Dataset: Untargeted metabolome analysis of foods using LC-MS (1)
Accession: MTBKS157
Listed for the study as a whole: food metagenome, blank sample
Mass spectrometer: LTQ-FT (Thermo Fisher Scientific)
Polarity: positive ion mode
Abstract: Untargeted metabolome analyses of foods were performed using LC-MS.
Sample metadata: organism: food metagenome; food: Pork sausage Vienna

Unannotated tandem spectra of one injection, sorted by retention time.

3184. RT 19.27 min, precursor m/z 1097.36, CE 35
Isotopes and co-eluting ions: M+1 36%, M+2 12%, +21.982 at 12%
peaks = [(448.483,35),(880.876,100)]

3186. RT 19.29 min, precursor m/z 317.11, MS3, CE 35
peaks = [(154.955,24),(185.074,100),(203.215,13),(258.998,8)]

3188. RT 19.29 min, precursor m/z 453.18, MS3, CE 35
peaks = [(159.001,22),(203.177,4),(317.194,100)]

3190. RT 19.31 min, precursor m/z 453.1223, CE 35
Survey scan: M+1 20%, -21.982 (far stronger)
peaks = [(158.955,32),(317.191,100)]

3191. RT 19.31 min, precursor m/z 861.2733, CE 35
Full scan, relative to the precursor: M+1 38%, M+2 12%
peaks = [(368.785,5),(433.234,5),(664.994,12),(705.228,3),(707.118,42),(766.865,19),(809.400,13),(826.892,100)]

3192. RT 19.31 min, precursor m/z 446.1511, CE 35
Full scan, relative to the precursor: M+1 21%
peaks = [(135.040,4),(151.931,100),(428.186,3)]

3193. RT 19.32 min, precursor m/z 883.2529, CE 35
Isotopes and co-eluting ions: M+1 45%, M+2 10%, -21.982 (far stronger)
peaks = [(317.227,5),(453.172,100)]

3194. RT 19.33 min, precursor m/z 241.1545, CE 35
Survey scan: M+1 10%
peaks = [(83.926,10),(128.105,27),(144.066,12),(168.158,3),(196.044,100),(213.014,5),(223.106,4),(224.054,8)]

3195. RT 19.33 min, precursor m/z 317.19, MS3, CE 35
peaks = [(154.949,100),(184.795,90)]

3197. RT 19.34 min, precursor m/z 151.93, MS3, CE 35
peaks = [(108.867,15),(120.203,18),(135.059,100)]

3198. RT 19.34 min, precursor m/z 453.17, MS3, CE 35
peaks = [(159.022,39),(317.211,100)]

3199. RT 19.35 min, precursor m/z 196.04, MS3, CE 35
peaks = [(69.963,16),(98.027,7),(124.117,6),(126.051,17),(151.969,23),(168.094,100)]

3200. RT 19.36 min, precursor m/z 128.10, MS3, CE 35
peaks = [(83.927,100),(85.006,19)]

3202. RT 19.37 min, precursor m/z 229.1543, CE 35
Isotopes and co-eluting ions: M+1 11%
peaks = [(69.896,6),(123.989,7),(142.039,100),(169.927,15)]

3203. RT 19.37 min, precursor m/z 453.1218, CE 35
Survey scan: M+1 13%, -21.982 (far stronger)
peaks = [(158.927,34),(317.141,100)]

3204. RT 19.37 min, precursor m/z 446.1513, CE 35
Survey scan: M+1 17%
peaks = [(135.079,6),(152.009,100),(362.101,3),(428.343,4)]

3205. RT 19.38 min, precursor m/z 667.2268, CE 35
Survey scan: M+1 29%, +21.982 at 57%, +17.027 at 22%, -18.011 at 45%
peaks = [(429.431,17),(432.354,18),(486.746,68),(603.564,80),(623.278,100),(631.116,23),(649.233,32)]

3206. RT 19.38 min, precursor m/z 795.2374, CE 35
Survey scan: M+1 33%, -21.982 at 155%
peaks = [(317.046,5),(365.248,24),(453.156,100),(784.643,4)]

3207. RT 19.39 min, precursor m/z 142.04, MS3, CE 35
peaks = [(69.977,72),(96.171,4),(113.913,100)]

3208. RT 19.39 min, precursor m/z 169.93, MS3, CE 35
peaks = [(124.009,25),(125.977,19),(141.944,100)]

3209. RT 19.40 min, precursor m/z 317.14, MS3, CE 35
peaks = [(134.055,100),(155.194,39),(185.020,39)]

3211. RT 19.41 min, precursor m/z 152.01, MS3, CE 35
peaks = [(134.809,100)]

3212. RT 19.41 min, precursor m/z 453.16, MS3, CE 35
peaks = [(159.023,100),(183.831,12),(317.102,79)]

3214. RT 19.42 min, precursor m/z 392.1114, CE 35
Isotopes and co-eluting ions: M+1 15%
peaks = [(160.065,4),(176.983,6),(178.931,4),(244.980,4),(263.075,100),(317.166,18),(329.158,4),(375.182,3)]

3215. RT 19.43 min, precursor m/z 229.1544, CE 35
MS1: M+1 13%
peaks = [(69.972,6),(124.008,6),(142.042,100),(169.882,18)]

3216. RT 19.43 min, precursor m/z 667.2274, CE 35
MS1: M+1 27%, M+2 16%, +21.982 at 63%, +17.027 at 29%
peaks = [(195.125,23),(334.015,43),(406.888,20),(488.399,44),(505.038,36),(527.390,53),(618.070,24),(631.037,44),(650.406,100)]

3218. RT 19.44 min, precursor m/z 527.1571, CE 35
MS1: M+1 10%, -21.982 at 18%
peaks = [(305.239,4),(347.144,60),(348.215,6),(365.178,100),(366.273,6),(467.217,34),(468.226,5),(509.337,20)]

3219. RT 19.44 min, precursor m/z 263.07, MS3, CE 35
peaks = [(141.831,4),(159.996,100),(162.042,3),(177.014,27),(179.024,20),(216.982,11),(227.030,23),(244.994,36),(245.931,10)]

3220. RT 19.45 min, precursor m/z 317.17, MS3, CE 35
peaks = [(231.125,8),(233.007,100),(271.080,15),(299.195,6)]

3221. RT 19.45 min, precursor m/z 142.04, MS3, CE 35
peaks = [(69.963,55),(96.034,6),(113.299,6),(113.984,100)]

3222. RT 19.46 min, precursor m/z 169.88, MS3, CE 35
peaks = [(97.723,3),(113.269,6),(123.644,35),(142.040,100),(151.596,17)]

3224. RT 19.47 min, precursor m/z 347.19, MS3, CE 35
peaks = [(185.242,77),(203.179,69),(245.027,20),(303.302,30),(317.289,100),(329.710,9)]

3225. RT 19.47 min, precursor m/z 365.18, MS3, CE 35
peaks = [(185.160,7),(203.088,75),(204.070,15),(305.075,100),(335.183,3),(347.136,75)]

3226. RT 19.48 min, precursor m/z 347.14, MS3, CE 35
peaks = [(185.036,100),(317.100,5)]

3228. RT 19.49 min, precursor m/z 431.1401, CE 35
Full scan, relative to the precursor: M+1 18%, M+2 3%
peaks = [(136.923,100)]

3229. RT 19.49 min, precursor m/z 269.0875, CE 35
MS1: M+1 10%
peaks = [(136.936,100)]

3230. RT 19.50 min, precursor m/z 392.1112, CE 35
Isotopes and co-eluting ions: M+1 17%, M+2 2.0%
peaks = [(160.033,4),(177.041,8),(178.981,3),(245.035,3),(263.072,100),(317.077,20),(329.063,4),(375.216,3)]

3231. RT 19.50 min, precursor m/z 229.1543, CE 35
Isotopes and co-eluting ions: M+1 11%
peaks = [(69.955,6),(114.023,3),(124.005,8),(141.950,100),(170.002,20)]

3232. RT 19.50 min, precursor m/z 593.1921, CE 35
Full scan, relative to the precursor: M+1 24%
peaks = [(295.011,6),(299.246,10),(422.262,20),(430.918,100),(460.821,12),(468.060,12),(495.127,31),(536.515,18),(557.232,16)]

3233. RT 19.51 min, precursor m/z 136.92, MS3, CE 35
peaks = [(123.431,100)]
